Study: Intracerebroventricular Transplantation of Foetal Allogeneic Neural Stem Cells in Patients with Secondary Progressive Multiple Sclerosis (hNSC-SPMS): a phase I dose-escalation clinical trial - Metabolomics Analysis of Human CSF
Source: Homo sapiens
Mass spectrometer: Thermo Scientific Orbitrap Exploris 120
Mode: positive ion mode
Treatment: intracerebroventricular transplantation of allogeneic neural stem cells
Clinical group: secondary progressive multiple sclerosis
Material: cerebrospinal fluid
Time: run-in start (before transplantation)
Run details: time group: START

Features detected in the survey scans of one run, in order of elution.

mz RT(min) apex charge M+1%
797.3193 1.83 2.8e5 - -
841.2238 1.83 2.3e5 - -
835.6064 1.83 1.2e5 - -
797.1614 1.83 5.9e5 - -
756.3527 1.83 5.7e5 1 66
794.1206 1.83 5.6e5 - -
756.5443 1.83 5.5e5 - -
794.4219 1.83 5.5e5 - -
721.2900 1.83 5.2e5 1 63
721.2422 1.83 4.7e5 1 68
794.2692 1.83 4.6e5 - -
882.4108 1.83 4.6e5 - -
841.2799 1.83 4.5e5 - -
737.7318 1.83 4.1e5 - -
829.6973 1.83 4.1e5 - -
737.5095 1.83 4.0e5 3 88
882.3558 1.83 4.0e5 - -
882.2446 1.83 3.9e5 - -
794.3199 1.83 3.9e5 - -
934.2585 1.83 3.8e5 - -
722.1113 1.83 3.8e5 - -
934.3181 1.83 3.6e5 - -
757.4523 1.83 3.4e5 - -
934.1969 1.83 3.4e5 - -
829.8232 1.83 3.4e5 - -
835.7570 1.83 3.4e5 - -
756.4008 1.83 3.3e5 - -
794.3702 1.83 3.3e5 - -
688.4117 1.83 2.8e5 - -
722.4290 1.83 2.7e5 - -
829.5724 1.83 2.5e5 - -
890.8235 1.83 2.4e5 - -
459.2567 1.83 2.1e5 - -
737.9544 1.83 1.6e5 - -
688.5038 1.84 4.0e5 - -
934.1399 1.84 3.9e5 - -
756.4491 1.84 3.9e5 - -
737.6204 1.84 3.6e5 - -
658.5247 1.84 3.4e5 - -
836.0211 1.84 3.4e5 - -
756.4962 1.84 2.9e5 - -
934.4351 1.84 2.6e5 - -
829.9473 1.84 2.3e5 - -
107.0199 1.84 2.3e5 - -
690.8898 1.84 2.2e5 - -
303.1414 1.84 2.1e5 - -
836.0753 1.84 6.1e5 - -
794.1714 1.84 5.4e5 - -
721.1936 1.84 4.5e5 - -
721.3843 1.84 4.3e5 1 65
835.9686 1.84 4.2e5 - -
797.1083 1.84 4.2e5 - -
180.0655 1.84 3.2e5 - -
757.1021 1.84 2.7e5 - -
882.5240 1.84 2.2e5 - -
108.0152 1.84 1.9e5 - -
155.9917 1.84 1.9e5 - -
141.0911 1.84 1.8e5 - -
99.0125 1.84 5.5e5 - -
210.1103 1.84 4.0e5 - -
882.3003 1.84 4.0e5 - -
934.0824 1.84 3.8e5 - -
102.0341 1.84 3.4e5 - -
890.7663 1.84 3.1e5 - -
102.5094 1.84 1.9e5 - -
658.7870 1.84 1.4e5 - -
156.1019 1.85 7.3e5 - -
363.2379 1.85 4.3e5 - -
259.1152 1.85 3.8e5 - -
385.2199 1.85 3.3e5 - -
257.0995 1.85 2.2e5 - -
256.2635 1.85 2.0e5 - -
213.1418 1.85 5.8e5 - -
259.1516 1.85 4.8e5 - -
882.4669 1.85 3.6e5 - -
252.1570 1.85 2.1e5 - -
94.0452 1.85 2.1e5 - -
192.9762 1.85 1.9e5 - -
91.5047 1.85 1.7e5 - -
169.0858 1.85 1.3e5 - -
757.4032 1.86 3.7e5 - -
794.5223 1.86 2.5e5 - -
119.5231 1.86 1.9e5 - -
194.9751 1.86 1.2e5 - -
966.4976 1.86 2.6e5 - -
687.7821 1.86 1.5e5 - -
287.9802 1.86 1.4e5 - -
112.5197 1.86 1.4e5 - -
132.1020 1.86 1.4e5 - -
329.1596 1.87 8.0e5 - -
68.9935 1.87 5.8e5 - -
287.8889 1.87 2.9e5 - -
959.4388 1.87 2.7e5 - -
113.0169 1.87 2.4e5 - -
859.3504 1.87 2.2e5 - -
966.6089 1.87 2.0e5 - -
764.3133 1.87 1.8e5 - -
966.4426 1.87 1.6e5 - -
257.1681 1.87 1.5e5 - -
93.5040 1.87 1.4e5 - -
124.0394 1.87 1.3e5 - -
121.0649 1.87 1.3e5 - -
766.6459 1.87 1.1e5 - -
151.9497 1.87 9.7e4 - -
356.2280 1.87 7.9e5 - -
766.9808 1.87 3.8e5 - -
559.1317 1.87 2.4e5 - -
123.0806 1.87 2.3e5 - -
862.4762 1.87 2.2e5 2 91
102.0552 1.87 2.2e5 - -
837.8362 1.87 1.7e5 - -
859.5997 1.87 1.5e5 - -
103.5078 1.87 1.5e5 - -
485.1129 1.87 1.3e5 - -
186.9562 1.87 1.2e5 - -
90.5070 1.88 3.9e5 - -
128.0707 1.88 1.6e5 - -
234.1319 1.88 1.3e5 - -
862.7261 1.88 1.3e5 - -
126.0551 1.88 1.2e5 - -
281.2476 1.88 1.2e5 - -
158.9861 1.88 1.1e5 - -
237.2213 1.88 9.4e4 - -
149.1172 1.88 5.1e5 - -
98.0138 1.88 4.7e5 - -
111.9685 1.88 3.6e5 - -
862.6012 1.88 2.8e5 - -
236.1257 1.88 2.4e5 - -
301.1257 1.88 2.2e5 - -
834.7128 1.88 1.2e5 - -
154.5564 1.89 8.6e5 - -
212.1257 1.89 5.9e5 - -
764.0901 1.89 3.2e5 - -
764.2014 1.89 2.9e5 - -
966.3318 1.89 2.4e5 - -
593.1581 1.89 2.1e5 - -
859.4746 1.89 1.8e5 - -
667.1771 1.89 1.3e5 - -
837.7132 1.89 1.1e5 - -
167.9985 1.89 1.1e5 - -
117.5302 1.89 1.1e5 - -
197.1285 1.89 9.6e4 - -
117.9597 1.89 9.4e4 - -
267.1956 1.89 9.4e4 - -
217.1911 1.89 7.3e5 - -
143.0486 1.89 5.1e5 - -
287.1465 1.89 3.9e5 - -
361.2222 1.89 3.7e5 - -
519.1391 1.89 3.4e5 - -
210.0891 1.89 3.2e5 - -
115.9643 1.89 2.8e5 - -
137.0962 1.89 2.6e5 - -
405.2386 1.89 2.1e5 - -
766.8688 1.89 2.0e5 - -
767.0920 1.89 2.0e5 - -
796.9510 1.89 1.7e5 - -
330.1629 1.89 1.6e5 - -
859.7284 1.89 1.5e5 - -
188.0005 1.89 1.3e5 - -
862.8518 1.89 1.3e5 - -
183.0215 1.89 1.1e5 - -
213.1122 1.89 9.9e4 - -
215.1255 1.89 4.6e5 - -
959.3835 1.89 1.8e5 - -
328.9155 1.89 1.8e5 - -
114.9643 1.89 1.7e5 - -
107.5175 1.89 1.0e5 - -
76.0393 1.89 9.7e4 - -
158.0964 1.89 9.0e4 - -
112.5279 1.90 6.3e5 - -
554.1763 1.90 3.1e5 - -
317.1936 1.90 2.1e5 - -
112.9670 1.90 1.1e5 - -
153.9934 1.90 1.1e5 - -
318.8868 1.90 1.1e5 - -
127.0755 1.90 8.5e4 - -
139.0410 1.90 8.2e4 - -
209.1155 1.90 6.6e4 - -
152.9949 1.90 3.7e5 - -
142.5096 1.90 2.9e5 - -
114.9672 1.90 1.8e5 - -
171.1015 1.90 1.6e5 - -
153.0910 1.90 1.4e5 - -
341.3051 1.90 1.0e5 - -
314.2771 1.90 9.7e4 - -
152.0473 1.90 9.1e4 - -
279.2319 1.90 8.8e4 - -
340.2848 1.90 8.7e4 - -
265.1047 1.90 7.6e4 - -
171.1380 1.90 7.4e4 - -
174.0293 1.90 7.3e4 - -
271.1516 1.91 6.4e5 - -
186.1488 1.91 4.5e5 - -
267.0427 1.91 2.8e5 - -
184.1332 1.91 2.6e5 - -
137.1326 1.91 2.2e5 - -
193.0837 1.91 1.9e5 - -
153.1274 1.91 1.5e5 - -
371.9463 1.91 1.1e5 - -
141.9834 1.91 1.0e5 - -
